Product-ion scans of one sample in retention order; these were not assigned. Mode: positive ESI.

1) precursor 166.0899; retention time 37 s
103.0556 = 1.00
120.0832 = 0.94
104.0589 = 0.31
95.0491 = 0.18
91.0548 = 0.16
105.0459 = 0.13
77.0411 = 0.08
93.0710 = 0.07
121.0851 = 0.06
102.0534 = 0.06
118.0703 = 0.04
119.0735 = 0.04
79.0527 = 0.04
107.0539 = 0.04
129.0495 = 0.03
81.0357 = 0.03
65.0448 = 0.02

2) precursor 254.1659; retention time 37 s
195.1149 = 1.00
167.1184 = 0.26
196.1179 = 0.20
98.0606 = 0.08
125.0727 = 0.07
194.1284 = 0.04
154.0739 = 0.04
155.0784 = 0.04
168.1138 = 0.03
166.1291 = 0.03
122.0018 = 0.03
197.1230 = 0.03
198.1143 = 0.03
126.0835 = 0.03
149.1065 = 0.03
147.0279 = 0.02
177.9064 = 0.02
95.0491 = 0.02

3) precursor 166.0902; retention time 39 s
120.0827 = 1.00
103.0554 = 0.76
95.0498 = 0.27
91.0544 = 0.14
77.0396 = 0.13
93.0709 = 0.11
102.0476 = 0.08
79.0533 = 0.07
105.0478 = 0.07
119.0738 = 0.07
118.0688 = 0.06
121.0861 = 0.05
96.0562 = 0.05
104.0599 = 0.05
92.0469 = 0.04
94.0636 = 0.04
106.0465 = 0.03
98.0994 = 0.02

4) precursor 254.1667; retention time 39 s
195.1150 = 1.00
167.1202 = 0.16
196.1184 = 0.14
125.0714 = 0.12
98.0624 = 0.08
168.1222 = 0.06
254.1640 = 0.05
122.1004 = 0.03
197.1197 = 0.03
126.0785 = 0.03
194.1305 = 0.03

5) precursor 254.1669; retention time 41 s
195.1142 = 1.00
167.1198 = 0.18
196.1207 = 0.13
125.0710 = 0.12
194.1323 = 0.10
98.0598 = 0.09
122.1022 = 0.04
154.0758 = 0.04
153.0709 = 0.03

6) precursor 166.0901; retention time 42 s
103.0555 = 1.00
120.0826 = 0.31
95.0491 = 0.11
90.9374 = 0.08
118.0634 = 0.08
121.0813 = 0.07
134.0424 = 0.07
93.0710 = 0.06
92.0653 = 0.05
91.0590 = 0.04

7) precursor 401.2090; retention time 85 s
302.1335 = 1.00
155.0795 = 0.24
303.1348 = 0.16
169.1342 = 0.10
205.0850 = 0.09
118.9932 = 0.09
138.0718 = 0.09
145.0789 = 0.08
284.1164 = 0.08
364.9052 = 0.08
254.1553 = 0.07
72.0775 = 0.07
156.0900 = 0.07
101.0633 = 0.07
200.1379 = 0.07
170.0543 = 0.07
271.1250 = 0.07
114.0601 = 0.06

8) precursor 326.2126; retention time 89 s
213.1252 = 1.00
70.0681 = 0.24
74.8969 = 0.23
116.0816 = 0.11
180.9548 = 0.10
211.1425 = 0.10
214.1185 = 0.09
220.0992 = 0.09
136.0797 = 0.09
71.0693 = 0.09
183.1133 = 0.08
212.1069 = 0.08
86.0986 = 0.06
324.1194 = 0.05

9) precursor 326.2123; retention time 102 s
213.1245 = 1.00
116.0721 = 0.24
70.0657 = 0.16
214.1254 = 0.10
167.0838 = 0.08
183.1532 = 0.08
211.1492 = 0.08
190.0346 = 0.07
98.0590 = 0.07
99.0615 = 0.06
87.1010 = 0.06
227.0948 = 0.06
265.9762 = 0.05
136.0573 = 0.04
291.0856 = 0.04
86.0975 = 0.04
215.1205 = 0.04
245.0928 = 0.04

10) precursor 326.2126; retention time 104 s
213.1245 = 1.00
86.0977 = 0.25
211.1513 = 0.21
116.0721 = 0.14
70.0676 = 0.12
146.0319 = 0.09
183.1504 = 0.09
214.1273 = 0.09
195.0892 = 0.06
144.0679 = 0.05
197.1203 = 0.05
74.0664 = 0.05
126.0625 = 0.04
210.0882 = 0.04
118.1469 = 0.04
201.0595 = 0.04
217.1184 = 0.04
167.1499 = 0.04

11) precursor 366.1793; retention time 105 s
203.1064 = 1.00
156.0754 = 0.25
136.0780 = 0.20
110.0730 = 0.16
224.1559 = 0.15
70.0661 = 0.14
137.0892 = 0.13
168.0742 = 0.11
330.1839 = 0.11
91.0531 = 0.10
229.1494 = 0.10
100.0155 = 0.10
166.0623 = 0.10
256.0805 = 0.10
81.0416 = 0.10
147.0361 = 0.09
178.0855 = 0.09
204.1077 = 0.09

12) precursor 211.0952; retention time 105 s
168.0686 = 1.00
196.0638 = 0.95
183.0926 = 0.34
182.0886 = 0.18
184.0971 = 0.13
142.0628 = 0.13
110.0663 = 0.11
197.0695 = 0.11
165.1370 = 0.10
163.0875 = 0.09
137.0705 = 0.08
209.1377 = 0.08
153.0731 = 0.08
160.0493 = 0.07
156.0986 = 0.07
105.0363 = 0.06

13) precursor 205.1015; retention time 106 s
146.0635 = 1.00
144.0822 = 0.53
118.0657 = 0.52
143.0768 = 0.40
142.0691 = 0.36
130.0706 = 0.35
132.0813 = 0.33
170.0623 = 0.26
159.0925 = 0.25
115.0548 = 0.23
117.0616 = 0.17
147.0651 = 0.17
116.0610 = 0.14
119.0756 = 0.12
188.0770 = 0.12
160.0802 = 0.10
91.0543 = 0.07
189.0757 = 0.07

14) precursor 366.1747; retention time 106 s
203.1039 = 1.00
136.0762 = 0.27
166.0639 = 0.17
110.0730 = 0.13
234.1221 = 0.08
185.0940 = 0.07
204.1051 = 0.07
251.1522 = 0.07
321.1428 = 0.07
155.0570 = 0.06
93.0466 = 0.06
235.1217 = 0.06
223.1548 = 0.06
159.0107 = 0.06
200.1385 = 0.05
315.2192 = 0.05
84.0469 = 0.05
233.1399 = 0.05

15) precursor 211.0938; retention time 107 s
168.0700 = 1.00
196.0653 = 0.44
183.0918 = 0.36
169.0730 = 0.14
184.0921 = 0.09
195.0762 = 0.09
197.0697 = 0.08
120.0807 = 0.06
128.0525 = 0.06
156.0746 = 0.06
129.0426 = 0.05
126.0910 = 0.05
144.0341 = 0.05
116.0500 = 0.05
95.0493 = 0.04
110.0724 = 0.04
167.0624 = 0.04
82.0950 = 0.04

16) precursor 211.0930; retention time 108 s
211.0891 = 1.00
168.0695 = 0.61
196.0626 = 0.34
183.0941 = 0.34
169.0712 = 0.16
197.0677 = 0.11
182.0797 = 0.06
166.0719 = 0.05
167.0590 = 0.04
141.0569 = 0.04
179.0733 = 0.04
184.0950 = 0.04
110.0728 = 0.03
181.0807 = 0.03
192.0874 = 0.03
84.0819 = 0.03
114.0876 = 0.03
209.1098 = 0.03

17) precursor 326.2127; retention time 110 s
213.1245 = 1.00
214.1308 = 0.14
70.0661 = 0.12
86.0955 = 0.12
116.0697 = 0.12
183.1505 = 0.11
98.0571 = 0.06
229.1548 = 0.05
126.0550 = 0.04
211.1453 = 0.04
84.0468 = 0.04
71.0692 = 0.03
215.1377 = 0.03
172.0385 = 0.03
226.1638 = 0.03
107.0510 = 0.03
219.0789 = 0.03
69.0685 = 0.03

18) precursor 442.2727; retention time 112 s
230.1163 = 1.00
244.1293 = 0.54
213.0896 = 0.30
173.1296 = 0.17
86.0970 = 0.14
231.1190 = 0.13
147.0776 = 0.12
70.0672 = 0.12
185.1673 = 0.11
227.1065 = 0.09
133.0616 = 0.08
71.0692 = 0.04
130.0524 = 0.04
214.0931 = 0.03
197.1308 = 0.03
233.0694 = 0.03
245.1349 = 0.03
212.1005 = 0.03

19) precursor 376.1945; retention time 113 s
312.1926 = 1.00
239.1436 = 0.81
229.1552 = 0.77
153.1039 = 0.40
181.1012 = 0.26
248.1764 = 0.17
294.1731 = 0.15
70.0625 = 0.15
125.0725 = 0.14
230.1581 = 0.14
115.0768 = 0.13
313.1878 = 0.13
240.1382 = 0.12
217.0960 = 0.10
136.0766 = 0.10
135.0923 = 0.08
235.1565 = 0.08
113.0685 = 0.08

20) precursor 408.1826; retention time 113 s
245.1151 = 1.00
136.0768 = 0.43
246.1205 = 0.26
181.0963 = 0.12
264.1493 = 0.11
119.0489 = 0.10
280.0557 = 0.10
201.1131 = 0.09
223.1447 = 0.09
213.1330 = 0.09
219.1636 = 0.09
313.1283 = 0.09
166.0880 = 0.08
199.1024 = 0.08
156.0742 = 0.08
209.0541 = 0.08
275.1071 = 0.08
135.0553 = 0.07

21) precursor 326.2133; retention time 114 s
213.1256 = 1.00
116.0699 = 0.21
214.1287 = 0.17
70.0662 = 0.14
183.1546 = 0.08
192.0520 = 0.06
215.1381 = 0.05
211.1517 = 0.05
172.0470 = 0.05
192.2199 = 0.04
173.0517 = 0.04
181.1005 = 0.04
228.1044 = 0.03
83.0680 = 0.03
112.0206 = 0.03
98.0617 = 0.03
136.0796 = 0.03
146.0251 = 0.03

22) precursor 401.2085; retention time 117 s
187.0740 = 1.00
159.0780 = 0.97
116.0717 = 0.38
215.1358 = 0.25
72.0818 = 0.24
142.0496 = 0.22
153.0790 = 0.17
201.1316 = 0.16
188.0816 = 0.15
173.0938 = 0.14
120.0806 = 0.12
244.1458 = 0.12
334.1721 = 0.12
160.0846 = 0.12
126.0981 = 0.11
226.1258 = 0.11
352.1616 = 0.10
86.0927 = 0.10

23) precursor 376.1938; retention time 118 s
312.1954 = 1.00
229.1587 = 0.85
233.1310 = 0.57
181.1028 = 0.46
125.0742 = 0.31
153.1014 = 0.31
155.0841 = 0.21
267.1410 = 0.21
279.1341 = 0.19
136.0783 = 0.19
294.1813 = 0.18
234.1321 = 0.16
120.0511 = 0.14
239.1441 = 0.13
230.1572 = 0.12
240.1476 = 0.12
221.1243 = 0.12
86.1001 = 0.11

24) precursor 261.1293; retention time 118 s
107.0515 = 1.00
154.0743 = 0.39
155.0909 = 0.35
136.0775 = 0.17
91.0532 = 0.16
102.0529 = 0.13
84.0821 = 0.12
120.0752 = 0.12
134.0723 = 0.10
205.0834 = 0.10
200.1027 = 0.09
114.0588 = 0.09
199.1031 = 0.09
244.1063 = 0.09
119.0525 = 0.08
147.0477 = 0.08
175.0619 = 0.08
178.0856 = 0.08

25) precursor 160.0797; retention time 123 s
160.0773 = 1.00
117.0613 = 0.11
118.0664 = 0.09
130.0421 = 0.05
105.0428 = 0.05
145.0565 = 0.05
95.0490 = 0.04
132.0870 = 0.04
129.0499 = 0.04
131.0707 = 0.03
91.0531 = 0.03

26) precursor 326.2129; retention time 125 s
213.1239 = 1.00
116.0712 = 0.16
183.1476 = 0.14
214.1311 = 0.12
229.1591 = 0.10
86.0974 = 0.07
70.0665 = 0.07
215.1403 = 0.05
190.0314 = 0.04
146.0255 = 0.03
209.0905 = 0.03
185.1723 = 0.03
322.1671 = 0.02
172.0442 = 0.02

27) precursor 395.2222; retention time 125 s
266.1280 = 1.00
155.0975 = 0.70
110.0729 = 0.68
217.1208 = 0.49
249.1005 = 0.42
221.1046 = 0.27
235.1183 = 0.20
199.1048 = 0.17
314.1750 = 0.16
70.0629 = 0.14
248.1162 = 0.13
255.1180 = 0.12
345.1678 = 0.12
176.0806 = 0.11
155.1684 = 0.11
211.1588 = 0.11
322.1798 = 0.09
183.1545 = 0.09

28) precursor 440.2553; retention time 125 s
212.1063 = 1.00
183.1501 = 0.32
196.0633 = 0.28
229.1545 = 0.22
327.1675 = 0.22
213.0952 = 0.20
230.1168 = 0.17
211.1471 = 0.17
310.1447 = 0.17
195.0805 = 0.14
286.1725 = 0.14
171.0771 = 0.13
167.0856 = 0.13
199.1161 = 0.13
328.1703 = 0.12
184.1143 = 0.10
309.1455 = 0.09
197.1294 = 0.09

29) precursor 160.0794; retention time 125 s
160.0784 = 1.00
117.0584 = 0.14
118.0674 = 0.07
130.0647 = 0.06
77.0383 = 0.04
158.0719 = 0.04
132.0774 = 0.03
145.0530 = 0.03
105.0475 = 0.03
104.0523 = 0.02
95.0460 = 0.02
122.0375 = 0.02
90.0474 = 0.02
91.0554 = 0.02
146.0563 = 0.02
131.0781 = 0.02
115.0600 = 0.01
121.0467 = 0.01

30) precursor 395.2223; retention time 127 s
110.0726 = 1.00
266.1266 = 0.78
217.1203 = 0.56
155.0936 = 0.51
245.1171 = 0.46
249.1013 = 0.45
120.0827 = 0.29
70.0650 = 0.23
156.0986 = 0.23
328.1360 = 0.21
300.1491 = 0.19
221.1049 = 0.18
345.1685 = 0.18
314.1704 = 0.18
199.1093 = 0.14
267.1296 = 0.14
168.0964 = 0.13
296.1619 = 0.13

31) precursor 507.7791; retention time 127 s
217.1205 = 1.00
314.1737 = 0.86
266.1251 = 0.43
474.2131 = 0.28
363.1774 = 0.25
346.1581 = 0.21
328.1852 = 0.19
155.0924 = 0.17
345.1702 = 0.17
237.1192 = 0.16
208.1107 = 0.16
110.0743 = 0.15
246.1261 = 0.15
476.2489 = 0.15
191.0860 = 0.15
209.0937 = 0.15
235.1214 = 0.14
473.2229 = 0.14

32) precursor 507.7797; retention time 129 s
217.1206 = 1.00
314.1739 = 0.64
266.1273 = 0.30
363.1781 = 0.28
474.2149 = 0.24
346.1540 = 0.19
237.1196 = 0.16
345.1684 = 0.15
235.1214 = 0.15
246.1271 = 0.14
191.0831 = 0.13
110.0731 = 0.13
491.2367 = 0.12
181.1024 = 0.11
208.1126 = 0.10
267.1261 = 0.10
473.2229 = 0.10
155.0959 = 0.09

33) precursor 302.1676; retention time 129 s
169.1366 = 1.00
244.1281 = 0.82
233.1316 = 0.78
70.0665 = 0.64
136.0757 = 0.58
197.1290 = 0.45
72.0832 = 0.37
227.1021 = 0.34
101.0706 = 0.17
170.1418 = 0.16
119.0563 = 0.16
202.1004 = 0.15
147.0784 = 0.15
198.1346 = 0.15
236.1413 = 0.15
234.1361 = 0.13
120.0459 = 0.11
159.0930 = 0.11

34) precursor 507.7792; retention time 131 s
217.1230 = 1.00
314.1727 = 0.49
266.1260 = 0.34
363.1800 = 0.28
213.1240 = 0.26
364.1863 = 0.20
491.2469 = 0.17
346.1548 = 0.17
235.1230 = 0.15
474.2152 = 0.15
110.0722 = 0.14
327.1534 = 0.14
267.1320 = 0.14
237.1204 = 0.13
475.2226 = 0.12
249.0985 = 0.11
302.1619 = 0.11
191.0874 = 0.11

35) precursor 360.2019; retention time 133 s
229.1550 = 1.00
181.1005 = 0.14
247.1148 = 0.14
104.0585 = 0.13
263.1396 = 0.13
217.1333 = 0.12
230.1623 = 0.10
183.1606 = 0.08
267.0792 = 0.08
70.0611 = 0.07
223.1165 = 0.06
251.1165 = 0.06
132.1087 = 0.06
202.1151 = 0.06
210.0971 = 0.06
212.1409 = 0.06
231.1470 = 0.06
183.0960 = 0.06

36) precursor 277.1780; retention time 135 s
183.1504 = 1.00
211.1456 = 0.77
70.0658 = 0.46
169.1352 = 0.40
130.0522 = 0.30
244.1303 = 0.25
170.1370 = 0.20
147.0763 = 0.19
98.0590 = 0.18
84.0444 = 0.18
227.1084 = 0.17
137.0764 = 0.15
197.1323 = 0.15
245.1314 = 0.13
194.1238 = 0.12
165.1438 = 0.11
72.0809 = 0.10
86.0966 = 0.10

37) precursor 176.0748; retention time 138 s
159.0693 = 1.00
130.0662 = 0.18
160.0727 = 0.16
158.0613 = 0.15
176.0737 = 0.11
120.0465 = 0.10
103.0543 = 0.04
134.0617 = 0.03
161.0481 = 0.03
131.0694 = 0.02

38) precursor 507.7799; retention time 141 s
217.1184 = 1.00
314.1740 = 0.58
363.1731 = 0.43
155.0957 = 0.32
235.1167 = 0.28
110.0739 = 0.27
191.0818 = 0.26
446.2065 = 0.21
266.1281 = 0.20
120.0857 = 0.19
209.0836 = 0.18
474.2059 = 0.18
328.1672 = 0.17
346.1539 = 0.17
491.2412 = 0.17
345.1731 = 0.16
199.1078 = 0.15
263.1375 = 0.15

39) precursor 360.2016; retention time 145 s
229.1545 = 1.00
213.1241 = 0.22
70.0674 = 0.13
230.1570 = 0.12
201.1266 = 0.09
183.1543 = 0.08
120.0874 = 0.07
86.0998 = 0.06
104.0519 = 0.06
187.1022 = 0.05
263.1417 = 0.05
215.1381 = 0.05
150.0811 = 0.04
247.1324 = 0.04
227.1618 = 0.04
248.1621 = 0.04
166.0799 = 0.04
222.1233 = 0.04

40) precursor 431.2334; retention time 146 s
169.0971 = 1.00
217.1344 = 0.44
263.1453 = 0.35
116.0708 = 0.33
244.1715 = 0.32
245.1342 = 0.31
120.0808 = 0.16
226.1478 = 0.13
141.1068 = 0.12
316.1666 = 0.12
392.2350 = 0.12
247.1226 = 0.11
147.1089 = 0.11
159.0865 = 0.11
132.0866 = 0.09
203.0977 = 0.09
183.1476 = 0.08
71.0638 = 0.08

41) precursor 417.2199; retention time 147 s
155.0838 = 1.00
127.0889 = 0.83
120.0843 = 0.16
156.0826 = 0.11
70.0640 = 0.10
263.1417 = 0.07
217.1354 = 0.07
116.0732 = 0.07
233.0929 = 0.05
274.1590 = 0.05
245.1318 = 0.05
128.0896 = 0.04
302.1518 = 0.04
284.1375 = 0.03
370.1794 = 0.03
184.1499 = 0.02
360.1852 = 0.02
229.1599 = 0.02

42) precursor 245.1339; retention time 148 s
154.0764 = 1.00
120.0822 = 0.56
217.1338 = 0.22
153.0667 = 0.17
98.0600 = 0.16
125.0767 = 0.15
172.1132 = 0.14
70.0663 = 0.13
126.0443 = 0.13
155.0728 = 0.12
170.0963 = 0.10
216.0944 = 0.08
218.1367 = 0.08
166.0638 = 0.08
175.0701 = 0.07
184.0807 = 0.07
185.0766 = 0.07
137.0704 = 0.06

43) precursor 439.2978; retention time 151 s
229.1570 = 1.00
326.2109 = 0.72
183.1519 = 0.34
211.1470 = 0.22
230.1624 = 0.11
327.2143 = 0.09
86.0975 = 0.09
98.0613 = 0.06
70.0655 = 0.06
126.0555 = 0.04
184.1538 = 0.03
212.1510 = 0.02

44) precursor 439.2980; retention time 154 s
229.1583 = 1.00
326.2111 = 0.79
183.1510 = 0.39
211.1471 = 0.31
230.1602 = 0.10
327.2148 = 0.08
70.0666 = 0.08
86.0980 = 0.07
195.1160 = 0.04
98.0624 = 0.04
184.1541 = 0.03
212.1492 = 0.03
126.0561 = 0.02

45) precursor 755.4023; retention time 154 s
229.1575 = 1.00
212.1054 = 0.70
440.2527 = 0.65
441.2535 = 0.17
184.1105 = 0.12
213.1101 = 0.09
230.1555 = 0.08
423.2340 = 0.07
316.1565 = 0.07
309.1568 = 0.05
510.2215 = 0.05
343.2020 = 0.05
86.0970 = 0.05
167.0870 = 0.04
195.0817 = 0.04
527.2482 = 0.04
203.0685 = 0.04
397.1332 = 0.04

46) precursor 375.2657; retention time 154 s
229.1589 = 1.00
158.1186 = 0.40
309.1497 = 0.35
167.0876 = 0.32
201.1318 = 0.25
159.1131 = 0.23
239.1393 = 0.20
282.2478 = 0.17
70.0629 = 0.16
120.0796 = 0.16
150.0582 = 0.15
212.1085 = 0.14
230.1550 = 0.14
195.0858 = 0.13
199.1571 = 0.13
87.0476 = 0.13
279.1082 = 0.13
203.0585 = 0.12

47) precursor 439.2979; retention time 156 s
229.1579 = 1.00
183.1515 = 0.72
326.2107 = 0.68
211.1464 = 0.63
86.0972 = 0.15
70.0663 = 0.13
327.2157 = 0.11
230.1605 = 0.10
98.0605 = 0.08
184.1544 = 0.06
212.1484 = 0.05
324.2291 = 0.04
116.0740 = 0.04
126.0574 = 0.03
195.1150 = 0.03

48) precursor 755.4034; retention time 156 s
229.1574 = 1.00
440.2529 = 0.75
212.1054 = 0.72
441.2537 = 0.14
230.1585 = 0.11
316.1526 = 0.10
184.1105 = 0.08
413.2042 = 0.07
343.1966 = 0.07
195.0789 = 0.05
423.2272 = 0.05
213.1082 = 0.05
86.0969 = 0.05
309.1518 = 0.05
527.2471 = 0.05
167.0839 = 0.05
226.1174 = 0.03
326.1761 = 0.03

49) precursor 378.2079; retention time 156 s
229.1584 = 1.00
167.0850 = 0.76
195.0787 = 0.46
212.1061 = 0.40
157.0634 = 0.32
309.1490 = 0.31
70.0649 = 0.25
86.0964 = 0.22
203.0735 = 0.22
184.1106 = 0.19
183.1495 = 0.18
175.0726 = 0.18
270.1510 = 0.16
230.1575 = 0.15
316.1512 = 0.14
264.1331 = 0.14
213.1127 = 0.12
125.0769 = 0.12

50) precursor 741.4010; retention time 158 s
230.1179 = 1.00
741.4026 = 0.58
484.2851 = 0.52
365.2215 = 0.52
337.2321 = 0.52
512.2856 = 0.39
183.1509 = 0.39
155.0827 = 0.38
231.1184 = 0.35
70.0681 = 0.24
245.1359 = 0.24
217.1359 = 0.19
252.1415 = 0.17
513.2812 = 0.17
281.1243 = 0.15
594.3445 = 0.14
211.1537 = 0.12
485.3053 = 0.12

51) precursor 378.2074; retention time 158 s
229.1547 = 1.00
120.0841 = 0.27
70.0667 = 0.13
230.1602 = 0.11
183.1509 = 0.11
158.1185 = 0.09
116.1077 = 0.08
217.1359 = 0.07
185.1027 = 0.07
266.1429 = 0.07
200.1116 = 0.06
251.1472 = 0.06
263.1402 = 0.06
71.0694 = 0.06
159.1233 = 0.06
186.1469 = 0.06
235.1572 = 0.06
157.0688 = 0.06

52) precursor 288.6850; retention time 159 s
110.0747 = 1.00
223.1568 = 0.79
178.1345 = 0.58
181.1094 = 0.29
116.0707 = 0.21
206.1242 = 0.17
224.1558 = 0.15
251.1578 = 0.14
109.0655 = 0.12
158.0798 = 0.11
96.0837 = 0.11
179.1333 = 0.11
234.1222 = 0.11
143.1131 = 0.10
283.0191 = 0.10
228.1241 = 0.10
187.0155 = 0.09
138.0721 = 0.09

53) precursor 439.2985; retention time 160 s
183.1524 = 1.00
211.1474 = 0.95
229.1576 = 0.27
86.0976 = 0.17
212.1491 = 0.12
326.2095 = 0.12
116.0730 = 0.12
184.1557 = 0.10
70.0656 = 0.07
324.2291 = 0.07
98.0617 = 0.06
230.1567 = 0.03
126.0567 = 0.02

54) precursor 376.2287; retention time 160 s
229.1559 = 1.00
120.0828 = 0.45
158.1222 = 0.17
116.0735 = 0.10
263.1414 = 0.09
183.1452 = 0.09
230.1584 = 0.08
72.0778 = 0.06
217.1324 = 0.05
179.0737 = 0.05
83.0508 = 0.05
211.1378 = 0.05
218.0617 = 0.05
70.0659 = 0.05
201.1438 = 0.05
197.1383 = 0.05
245.0533 = 0.05
298.1757 = 0.05

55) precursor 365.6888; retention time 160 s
167.0826 = 1.00
244.1686 = 0.97
217.1359 = 0.29
147.1148 = 0.28
120.0823 = 0.25
226.1540 = 0.17
245.1634 = 0.14
130.0907 = 0.09
84.0412 = 0.09
129.1104 = 0.07
122.0656 = 0.07
272.1347 = 0.07
160.0413 = 0.06
206.0887 = 0.06
163.0957 = 0.06
184.1501 = 0.06
299.0458 = 0.06
70.0688 = 0.06

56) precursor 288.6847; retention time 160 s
110.0738 = 1.00
223.1590 = 0.71
178.1352 = 0.64
116.0722 = 0.23
83.0624 = 0.18
251.1532 = 0.16
82.0525 = 0.11
181.1142 = 0.11
224.1685 = 0.11
202.9984 = 0.09
219.1266 = 0.08
86.0928 = 0.07
121.0396 = 0.07
93.0435 = 0.07
138.0691 = 0.07
222.1659 = 0.07
183.1526 = 0.07
179.1378 = 0.07

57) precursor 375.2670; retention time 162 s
229.1563 = 1.00
120.0834 = 0.68
263.1382 = 0.58
158.1216 = 0.45
116.1033 = 0.29
230.1598 = 0.26
98.0971 = 0.21
310.2260 = 0.20
351.2773 = 0.19
195.1030 = 0.18
70.0641 = 0.17
110.1023 = 0.17
244.1417 = 0.15
215.1161 = 0.14
72.0777 = 0.14
121.0857 = 0.14
328.1831 = 0.14
153.0318 = 0.13

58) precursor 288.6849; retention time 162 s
110.0735 = 1.00
223.1564 = 0.37
178.1369 = 0.36
70.0681 = 0.21
251.1528 = 0.21
116.0722 = 0.14
86.0928 = 0.12
166.0654 = 0.08
181.1115 = 0.08
224.1654 = 0.07
179.1343 = 0.07
120.0668 = 0.06
286.2020 = 0.05
96.0712 = 0.05
175.0976 = 0.05
270.1864 = 0.05
84.0820 = 0.05
189.0958 = 0.05

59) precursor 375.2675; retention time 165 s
229.1570 = 1.00
158.1174 = 0.66
83.0504 = 0.62
120.0840 = 0.47
230.1610 = 0.44
116.0705 = 0.23
70.0627 = 0.18
98.0969 = 0.18
217.0913 = 0.15
84.0469 = 0.15
263.1305 = 0.15
117.1048 = 0.14
160.1297 = 0.14
256.1821 = 0.13
261.1643 = 0.13
274.1568 = 0.12
244.1710 = 0.11
245.1027 = 0.11

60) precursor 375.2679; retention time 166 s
158.1215 = 1.00
83.0508 = 0.36
229.1580 = 0.29
116.1072 = 0.20
98.0996 = 0.19
159.1168 = 0.16
263.1379 = 0.14
169.1333 = 0.13
120.0823 = 0.13
195.0849 = 0.13
300.2222 = 0.13
122.1006 = 0.12
311.1581 = 0.11
212.1105 = 0.10
198.1326 = 0.10
214.1354 = 0.09
233.1335 = 0.09
84.0410 = 0.08

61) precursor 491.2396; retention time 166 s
217.1348 = 1.00
245.1293 = 0.90
376.1647 = 0.74
229.1043 = 0.70
263.1375 = 0.65
120.0810 = 0.46
201.1071 = 0.46
116.0719 = 0.26
185.1112 = 0.25
104.0524 = 0.23
358.1526 = 0.23
246.1317 = 0.21
181.1032 = 0.17
377.1706 = 0.16
121.0885 = 0.15
365.7224 = 0.15
70.0649 = 0.15
203.1046 = 0.14

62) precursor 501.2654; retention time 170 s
230.1174 = 1.00
183.1501 = 0.43
213.0871 = 0.36
337.2255 = 0.31
155.0836 = 0.27
229.0950 = 0.25
233.1304 = 0.24
245.1339 = 0.20
217.1374 = 0.19
231.1199 = 0.18
136.0764 = 0.15
365.2247 = 0.15
261.1276 = 0.15
70.0674 = 0.13
252.1392 = 0.12
240.1647 = 0.11
204.1437 = 0.09
301.1964 = 0.09

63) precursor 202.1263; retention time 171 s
159.0718 = 1.00
202.1262 = 0.71
160.0763 = 0.17
158.0614 = 0.09
130.0676 = 0.06
200.1119 = 0.06
186.0880 = 0.05
132.0432 = 0.04
172.0992 = 0.03
115.0568 = 0.03
147.0131 = 0.03
118.0708 = 0.03
173.0522 = 0.03
161.0801 = 0.03
131.0709 = 0.03
79.0573 = 0.03
175.0705 = 0.03
78.0517 = 0.03

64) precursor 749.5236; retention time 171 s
591.4196 = 1.00
158.1193 = 0.92
244.1667 = 0.42
263.1419 = 0.27
592.4261 = 0.26
229.1539 = 0.24
261.1257 = 0.21
749.5159 = 0.18
434.3076 = 0.16
573.4125 = 0.15
489.2386 = 0.15
326.1748 = 0.15
116.1092 = 0.14
215.1445 = 0.14
83.0508 = 0.13
233.1343 = 0.12
461.2314 = 0.12
197.1320 = 0.12

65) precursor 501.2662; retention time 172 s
230.1170 = 1.00
233.1285 = 0.31
337.2251 = 0.28
155.0826 = 0.26
213.0908 = 0.23
183.1503 = 0.19
261.1254 = 0.16
217.1360 = 0.14
245.1257 = 0.14
252.1359 = 0.13
240.1708 = 0.12
408.1898 = 0.12
229.1039 = 0.11
136.0766 = 0.11
231.1216 = 0.10
185.1028 = 0.09
70.0653 = 0.08
137.0855 = 0.08

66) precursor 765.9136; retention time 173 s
229.1558 = 1.00
155.0845 = 0.22
530.2996 = 0.19
337.2234 = 0.16
594.3250 = 0.09
245.1253 = 0.09
302.1526 = 0.08
365.2208 = 0.08
284.1428 = 0.07
183.1515 = 0.07
127.0908 = 0.07
252.1395 = 0.07
274.1550 = 0.07
376.2209 = 0.06
217.1336 = 0.06
531.2981 = 0.05
233.1249 = 0.05
230.1373 = 0.04

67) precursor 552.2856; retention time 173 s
552.2863 = 1.00
229.1552 = 0.99
439.1994 = 0.86
211.1463 = 0.26
342.1440 = 0.20
183.1481 = 0.19
440.1995 = 0.19
230.1601 = 0.17
212.1480 = 0.16
324.2341 = 0.15
394.6890 = 0.11
319.1587 = 0.11
441.1955 = 0.11
296.1328 = 0.10
392.6781 = 0.10
365.2112 = 0.09
394.1067 = 0.09
86.0987 = 0.09

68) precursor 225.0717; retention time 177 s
179.0639 = 1.00
207.0552 = 0.42
180.0637 = 0.23
152.0511 = 0.16
208.0647 = 0.14
197.0728 = 0.13
225.0680 = 0.13
128.0524 = 0.09
178.0403 = 0.09
153.0474 = 0.07
170.0630 = 0.06
195.0812 = 0.05

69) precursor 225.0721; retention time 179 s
179.0627 = 1.00
207.0573 = 0.32
180.0659 = 0.18
181.0794 = 0.07
197.0710 = 0.05
107.0907 = 0.04
153.0513 = 0.04
137.1001 = 0.04
182.0796 = 0.04
142.9604 = 0.03
208.0602 = 0.03
190.9934 = 0.03
175.0699 = 0.03
178.0308 = 0.03
126.0479 = 0.03
130.0435 = 0.03
170.0712 = 0.03
143.0518 = 0.02

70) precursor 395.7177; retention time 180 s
217.1360 = 1.00
229.1519 = 0.83
233.1288 = 0.74
245.1285 = 0.67
136.0748 = 0.56
261.1283 = 0.56
70.0669 = 0.53
155.0826 = 0.53
273.1274 = 0.35
290.1501 = 0.32
120.0827 = 0.31
91.0515 = 0.30
302.1566 = 0.25
127.0893 = 0.21
119.0526 = 0.19
318.1389 = 0.18
173.0937 = 0.16
262.1180 = 0.15

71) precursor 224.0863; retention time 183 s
179.0629 = 1.00
207.0560 = 0.25
180.0621 = 0.22
208.0624 = 0.09
224.0841 = 0.07
197.0716 = 0.06
181.0766 = 0.05
125.0410 = 0.04
153.0553 = 0.03
154.0584 = 0.03
152.0555 = 0.02
129.0425 = 0.02

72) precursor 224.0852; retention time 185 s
179.0624 = 1.00
207.0569 = 0.37
180.0646 = 0.18
208.0552 = 0.08
152.0555 = 0.07
197.0756 = 0.07
224.0837 = 0.05
181.0834 = 0.05
128.0452 = 0.03
170.0580 = 0.03
171.0592 = 0.03
196.0877 = 0.03
204.0255 = 0.03
183.0788 = 0.03
153.0474 = 0.03
172.0554 = 0.03
178.0343 = 0.03
195.0935 = 0.03

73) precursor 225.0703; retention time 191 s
179.0633 = 1.00
207.0563 = 0.35
208.0605 = 0.27
180.0595 = 0.21
178.0298 = 0.19
170.0548 = 0.16
171.0537 = 0.16
129.0426 = 0.10
197.0731 = 0.10
152.0425 = 0.09
105.0754 = 0.09
91.0531 = 0.09
181.0749 = 0.08
153.0475 = 0.05
185.0853 = 0.05
143.9607 = 0.05
198.0789 = 0.05
160.0170 = 0.05

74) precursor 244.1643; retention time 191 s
159.0721 = 1.00
184.0721 = 0.87
158.0610 = 0.74
172.0744 = 0.71
212.1039 = 0.50
242.1528 = 0.44
145.0564 = 0.41
160.0734 = 0.41
197.0128 = 0.41
144.0831 = 0.37
175.0701 = 0.37
186.0578 = 0.36
210.0973 = 0.33
211.0963 = 0.31
118.0775 = 0.30
203.0890 = 0.30
176.0667 = 0.29
146.0638 = 0.27

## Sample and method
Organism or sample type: Pseudomonas aeruginosa
Acquired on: microTOF LC
Preparation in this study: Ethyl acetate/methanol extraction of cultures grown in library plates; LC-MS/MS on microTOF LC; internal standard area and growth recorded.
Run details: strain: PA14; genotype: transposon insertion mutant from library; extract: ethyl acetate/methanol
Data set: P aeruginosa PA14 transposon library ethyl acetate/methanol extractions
